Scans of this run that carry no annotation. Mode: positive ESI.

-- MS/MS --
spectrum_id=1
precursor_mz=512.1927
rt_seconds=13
Peak m/z,Relative intensity (%)
126.0558,7
138.0540,24
168.0670,10
186.0764,9
204.0850,17
245.0473,5
263.0629,9
365.1064,100
366.1099,15

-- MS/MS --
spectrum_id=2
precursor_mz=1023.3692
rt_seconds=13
Peak m/z,Relative intensity (%)
381.0769,53
435.1243,55
439.1391,66
508.1544,100
511.1614,37
511.6727,64
512.1728,76
682.7259,42
730.2388,93
1021.3277,38

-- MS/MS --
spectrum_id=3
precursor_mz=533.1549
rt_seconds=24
Peak m/z,Relative intensity (%)
182.0337,26
191.0389,39
200.0429,23
263.0609,25
272.0652,38
281.0704,21
321.0509,19
344.0862,12
353.0919,45
362.0968,100

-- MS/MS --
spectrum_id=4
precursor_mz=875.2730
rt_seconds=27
Peak m/z,Relative intensity (%)
353.0936,6
362.0967,100
363.1003,8
533.1570,13
533.6567,4

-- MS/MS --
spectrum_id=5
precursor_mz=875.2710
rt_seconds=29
Peak m/z,Relative intensity (%)
362.0965,100
363.0985,10
364.0942,4
533.1525,10
533.6525,6

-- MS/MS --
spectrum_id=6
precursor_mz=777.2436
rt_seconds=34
Peak m/z,Relative intensity (%)
264.0725,12
272.0605,9
276.9980,11
353.1034,9
362.0967,62
363.0955,15
365.1027,11
397.0436,12
433.0276,15
435.1244,100

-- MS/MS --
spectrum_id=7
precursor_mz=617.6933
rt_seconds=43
Peak m/z,Relative intensity (%)
204.0850,32
261.0317,71
269.0149,30
279.0359,27
321.0485,43
365.1057,44
374.1082,30
415.9760,30
477.9809,44
540.0078,100

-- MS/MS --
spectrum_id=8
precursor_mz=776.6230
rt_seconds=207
Peak m/z,Relative intensity (%)
136.0751,100
280.1658,87
413.7255,53
427.7121,57
448.2323,69
476.2326,56
578.2696,57
691.3594,63
729.4006,90
763.3987,65

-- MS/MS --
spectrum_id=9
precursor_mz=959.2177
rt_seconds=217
Peak m/z,Relative intensity (%)
143.1196,6
183.1498,10
189.1207,6
211.1423,13
286.1315,4
286.1760,100
287.1777,20
385.2440,6
858.4111,5
858.6478,4

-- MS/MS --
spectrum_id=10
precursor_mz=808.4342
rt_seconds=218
Peak m/z,Relative intensity (%)
136.0761,75
183.1499,72
205.1173,89
280.1686,66
365.2062,75
572.3287,67
578.2681,96
631.3164,65
691.3553,100
729.3982,73

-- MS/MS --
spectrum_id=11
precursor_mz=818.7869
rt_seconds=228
Peak m/z,Relative intensity (%)
169.1331,37
171.1515,50
197.1334,18
199.1454,100
211.1488,25
226.1184,59
226.1540,20
649.3407,20
649.6724,17
752.7348,18

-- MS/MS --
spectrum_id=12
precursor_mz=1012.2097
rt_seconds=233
Peak m/z,Relative intensity (%)
197.1291,41
243.1096,100
372.1526,72
426.2345,38
448.2299,35
485.2358,63
522.7943,36
567.2869,39
735.4041,46
763.4047,55

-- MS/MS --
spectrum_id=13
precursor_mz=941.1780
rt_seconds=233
Peak m/z,Relative intensity (%)
169.0960,54
200.1036,50
226.1178,64
268.1659,100
367.2354,89
368.1911,27
467.2604,45
480.3185,57
566.3297,42
679.4178,44

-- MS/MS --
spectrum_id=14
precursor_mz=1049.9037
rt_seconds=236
Peak m/z,Relative intensity (%)
298.1739,36
485.2367,43
522.7901,49
729.4070,34
735.4115,52
735.9078,41
763.4103,72
839.4493,35
1044.5787,100
1045.5863,48

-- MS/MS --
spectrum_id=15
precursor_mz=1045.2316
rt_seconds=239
Peak m/z,Relative intensity (%)
169.1357,35
243.1090,81
372.1517,100
426.2338,55
485.2350,82
598.3188,44
784.9434,41
785.4457,47
862.4796,69
996.0223,33

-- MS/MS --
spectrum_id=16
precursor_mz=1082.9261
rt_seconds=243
Peak m/z,Relative intensity (%)
197.1291,63
280.1685,76
298.1768,66
426.2345,77
572.3289,68
711.4025,70
729.4062,65
784.9401,100
785.4412,69
862.4794,83

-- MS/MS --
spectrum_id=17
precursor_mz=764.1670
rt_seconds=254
Peak m/z,Relative intensity (%)
133.0603,77
217.1347,47
226.1192,100
226.1552,31
227.0698,34
244.0948,43
245.1294,41
507.2236,68
640.3773,49
753.4404,34

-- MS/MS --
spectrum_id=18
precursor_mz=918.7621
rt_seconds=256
Peak m/z,Relative intensity (%)
169.1333,31
183.1493,36
228.1323,100
280.1653,47
282.1838,31
299.1714,96
412.2538,35
522.7934,40
525.3374,37
763.4086,40

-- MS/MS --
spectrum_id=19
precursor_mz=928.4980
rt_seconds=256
Peak m/z,Relative intensity (%)
211.1071,18
227.1749,21
228.1350,100
299.1713,92
300.1780,22
316.1884,21
412.2539,29
426.2682,17
519.2672,19
763.4227,23

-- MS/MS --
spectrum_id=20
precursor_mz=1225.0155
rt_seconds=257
Peak m/z,Relative intensity (%)
228.1348,65
299.1707,100
384.2642,30
412.2588,45
525.3420,28
638.4272,20
735.9076,21
763.4099,32
1044.5754,32
1225.0040,40

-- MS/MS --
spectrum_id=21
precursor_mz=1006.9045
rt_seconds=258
Peak m/z,Relative intensity (%)
233.1316,22
244.1306,100
245.1340,34
282.1809,12
354.1786,26
453.2491,13
504.2476,55
505.2475,16
533.3137,13
603.3104,14

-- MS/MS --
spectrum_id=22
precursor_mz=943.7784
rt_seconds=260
Peak m/z,Relative intensity (%)
169.1330,34
183.1472,36
197.1290,35
228.1354,72
280.1639,42
298.1772,37
299.1736,100
412.2559,53
525.3385,36
572.3258,49

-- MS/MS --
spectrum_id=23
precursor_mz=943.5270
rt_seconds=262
Peak m/z,Relative intensity (%)
169.1332,44
205.1176,40
228.1346,89
280.1653,53
299.1721,100
412.2594,45
426.2383,43
448.2287,45
572.3279,46
862.4750,42

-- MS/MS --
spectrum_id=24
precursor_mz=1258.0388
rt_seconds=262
Peak m/z,Relative intensity (%)
228.1330,69
299.1725,100
366.1435,24
412.2541,50
525.3432,42
526.3411,20
638.4226,22
1143.6505,24
1144.6525,22
1258.0410,51

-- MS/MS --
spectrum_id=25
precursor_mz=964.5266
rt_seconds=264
Peak m/z,Relative intensity (%)
169.1326,96
183.1493,69
197.1274,87
226.1192,95
280.1645,70
426.2307,78
522.7945,83
603.3431,65
763.4078,100
964.5210,70

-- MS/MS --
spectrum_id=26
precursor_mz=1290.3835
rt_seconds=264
Peak m/z,Relative intensity (%)
197.1275,19
325.1866,21
396.2224,12
424.2540,19
495.2927,19
509.3077,13
608.3762,22
622.3875,11
721.4601,11
1290.3892,100

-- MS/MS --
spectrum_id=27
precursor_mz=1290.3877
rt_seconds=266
Peak m/z,Relative intensity (%)
197.1272,24
325.1860,28
396.2270,19
424.2566,26
495.2925,30
509.3087,19
608.3762,22
721.4609,19
763.4076,21
1290.3894,100

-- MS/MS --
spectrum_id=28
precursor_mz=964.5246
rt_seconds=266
Peak m/z,Relative intensity (%)
183.1478,67
197.1278,88
226.1190,64
280.1660,100
426.2325,56
448.2301,56
522.7925,70
721.4593,58
729.4018,62
763.4062,72

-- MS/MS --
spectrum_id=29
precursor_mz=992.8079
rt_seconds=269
Peak m/z,Relative intensity (%)
169.1326,87
183.1482,52
197.1283,100
280.1664,77
325.1877,83
396.2238,68
426.2340,69
509.3077,52
572.3282,80
729.4020,56

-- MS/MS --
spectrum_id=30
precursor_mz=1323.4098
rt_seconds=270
Peak m/z,Relative intensity (%)
169.1341,16
197.1286,37
296.1991,14
325.1854,22
396.2268,15
495.2983,13
509.3137,13
608.3739,18
721.4575,15
1323.4116,100

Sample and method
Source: Homo sapiens
Acquired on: maXis
Study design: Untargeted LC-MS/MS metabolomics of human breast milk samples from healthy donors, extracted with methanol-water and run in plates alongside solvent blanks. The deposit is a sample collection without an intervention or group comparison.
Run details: method: positive ESI, C18 RP-UPLC, maXis Impact, 10 uL injection; material: breast milk; extract: methanol-water (4:1); clinical group: healthy
